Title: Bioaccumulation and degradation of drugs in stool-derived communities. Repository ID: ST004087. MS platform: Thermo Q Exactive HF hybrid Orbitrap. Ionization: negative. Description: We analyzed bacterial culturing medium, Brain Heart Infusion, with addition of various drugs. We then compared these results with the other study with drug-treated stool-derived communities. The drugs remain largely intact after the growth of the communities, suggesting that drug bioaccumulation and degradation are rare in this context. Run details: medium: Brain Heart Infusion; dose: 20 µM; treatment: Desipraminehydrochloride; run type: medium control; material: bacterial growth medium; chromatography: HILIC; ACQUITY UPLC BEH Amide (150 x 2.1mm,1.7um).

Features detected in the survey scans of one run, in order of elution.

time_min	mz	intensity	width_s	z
1.26	131.034	2.4e5	7	-
1.26	333.083	1.9e5	8	-
1.26	259.055	1.4e5	4	-
1.26	367.003	1.3e5	12	-
1.26	270.073	1.3e5	6	-
1.27	82.953	7.2e5	8	-
1.27	287.004	7.1e5	6	1
1.27	257.114	5.8e5	11	1
1.27	379.041	5.1e5	7	-
1.27	381.039	4.9e5	7	-
1.27	435.189	3.4e5	6	1
1.27	224.988	3.2e5	4	-
1.27	373.173	3.0e5	4	-
1.27	206.789	2.3e5	12	-
1.27	205.091	2.1e5	8	-
1.27	321.071	1.9e5	7	-
1.28	226.986	3.7e5	4	-
1.28	309.028	2.6e5	9	-
1.28	140.985	2.0e5	25	-
1.28	338.136	1.7e5	4	-
1.28	215.067	1.6e5	13	-
1.28	430.174	1.5e5	3	-
1.28	163.006	1.4e5	6	-
1.28	182.045	5.7e5	7	-
1.28	276.120	2.7e5	3	-
1.28	307.030	2.3e5	8	-
1.28	339.120	1.5e5	8	-
1.28	280.104	1.4e5	7	-
1.28	89.042	1.4e5	5	-
1.29	113.007	2.1e5	11	-
1.29	450.189	1.5e5	8	-
1.30	177.040	5.8e5	15	-
1.30	380.146	4.9e5	5	-
1.30	394.098	4.3e5	7	1
1.30	358.162	3.2e5	6	-
1.30	197.093	2.8e5	13	-
1.30	227.039	2.4e5	7	-
1.30	259.130	2.2e5	18	-
1.30	375.605	2.2e5	5	-
1.30	222.765	1.8e5	12	-
1.30	289.012	1.7e5	21	-
1.30	261.109	1.4e5	5	-
1.30	229.976	1.4e5	6	-
1.30	471.246	1.4e5	5	-
1.30	131.054	1.5e6	6	1
1.30	341.191	3.7e5	20	-
1.30	196.061	1.9e5	8	-
1.30	198.038	1.9e5	6	-
1.30	259.094	1.7e5	18	-
1.30	287.705	1.5e5	8	-
1.30	454.084	1.3e5	9	-
1.30	241.758	1.3e5	10	-
1.30	452.087	1.3e5	8	-
1.31	130.056	2.1e5	5	-
1.31	331.655	1.7e5	5	-
1.31	182.824	1.7e5	9	-
1.32	294.689	5.7e5	6	-
1.32	314.172	5.0e5	20	-
1.32	250.739	3.8e5	9	-
1.32	252.737	2.6e5	9	-
1.32	130.045	2.5e5	3	-
1.32	204.791	2.0e5	10	-
1.32	298.684	1.5e5	7	-
1.32	257.024	1.4e5	9	-
1.32	377.603	1.3e5	5	-
1.32	204.051	5.3e5	8	-
1.32	296.686	4.6e5	5	-
1.32	331.012	4.0e5	7	-
1.32	335.110	1.9e5	4	-
1.32	329.658	1.6e5	7	-
1.32	133.055	1.4e5	3	-
1.33	171.041	6.5e5	5	-
1.33	283.978	6.0e5	5	-
1.33	295.030	3.0e5	6	-
1.33	373.607	1.8e5	5	-
1.34	329.014	4.7e5	7	-
1.34	250.057	4.7e5	8	-
1.34	297.028	2.9e5	7	-
1.34	292.691	2.2e5	7	-
1.34	248.741	1.8e5	8	-
1.34	285.708	1.7e5	9	-
1.34	341.016	1.6e5	5	-
1.34	290.136	1.5e5	4	-
1.34	230.970	1.5e5	9	-
1.34	285.976	6.5e5	5	-
1.34	239.004	5.9e5	4	-
1.34	199.108	3.6e5	11	-
1.34	507.165	1.8e5	6	-
1.34	505.167	1.5e5	7	-
1.34	287.014	1.4e5	7	-
1.34	214.974	1.4e5	3	-
1.34	343.013	1.3e5	4	-
1.35	250.091	3.4e5	9	-
1.35	305.014	2.5e5	4	-
1.35	251.023	2.1e5	11	-
1.35	270.017	1.3e5	8	-
1.36	241.002	6.3e5	4	-
1.36	259.102	2.9e5	12	-
1.36	71.013	2.0e5	13	-
1.36	101.933	1.5e5	19	-
